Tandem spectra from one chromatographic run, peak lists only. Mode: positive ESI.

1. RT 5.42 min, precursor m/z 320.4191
mz	Height
74.888	275
116.075	301
135.080	291
183.170	270
247.207	312
257.200	296
269.148	481
275.200	708
279.191	999
280.196	317

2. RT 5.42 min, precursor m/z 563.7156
mz	Height
278.095	121
279.104	320
293.209	999
294.210	331
297.115	179
309.181	106
311.131	98
329.144	142
342.145	139
535.310	160

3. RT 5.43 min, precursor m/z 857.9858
mz	Height
301.175	999
302.175	129
320.257	23
354.237	106
355.239	26
526.322	181
527.328	66
579.362	81
597.315	38
598.309	25

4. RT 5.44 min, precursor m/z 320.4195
mz	Height
95.046	278
133.096	283
139.846	294
169.065	283
207.065	322
242.103	344
263.121	305
275.197	516
279.193	999
287.168	300

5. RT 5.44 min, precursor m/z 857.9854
mz	Height
301.176	999
302.178	227
320.258	55
354.240	78
526.325	206
527.330	64
579.362	75
580.368	60
599.309	55
599.445	37

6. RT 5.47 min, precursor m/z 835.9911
mz	Height
211.099	27
250.176	30
301.174	999
302.177	153
448.216	50
574.352	32
577.337	35
579.361	655
580.363	254
581.367	57

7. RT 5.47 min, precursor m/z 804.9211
mz	Height
263.138	79
281.144	71
295.157	598
296.161	98
313.168	687
314.172	79
331.178	225
549.308	72
551.362	999
552.367	307

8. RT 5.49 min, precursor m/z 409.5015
mz	Height
134.099	128
162.091	207
180.058	124
342.237	107
352.287	106
372.253	999
372.310	106
373.256	562
374.261	109
407.278	138

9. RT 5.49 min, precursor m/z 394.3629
mz	Height
216.140	127
261.186	85
313.164	121
317.210	150
361.235	999
361.285	87
362.239	87
364.130	87
365.144	148
391.306	87

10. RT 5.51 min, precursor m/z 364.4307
mz	Height
145.099	504
149.032	466
205.106	552
220.120	476
280.232	561
301.173	638
305.178	457
309.873	685
341.703	561
362.241	999

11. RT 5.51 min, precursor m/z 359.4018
mz	Height
179.144	136
202.157	93
215.157	77
220.894	87
222.163	104
279.097	87
279.192	999
280.197	144
301.188	150
357.203	324

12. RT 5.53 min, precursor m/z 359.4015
mz	Height
149.129	133
182.152	89
222.162	132
279.111	100
279.191	999
280.197	181
293.214	91
311.126	99
343.255	93
357.202	158

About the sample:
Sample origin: Cyanobacteria
Acquired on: maXis
Preparation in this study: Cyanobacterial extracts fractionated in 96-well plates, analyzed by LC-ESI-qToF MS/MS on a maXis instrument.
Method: LC-ESI-qToF MS/MS, maXis
Data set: Cyanobacteria
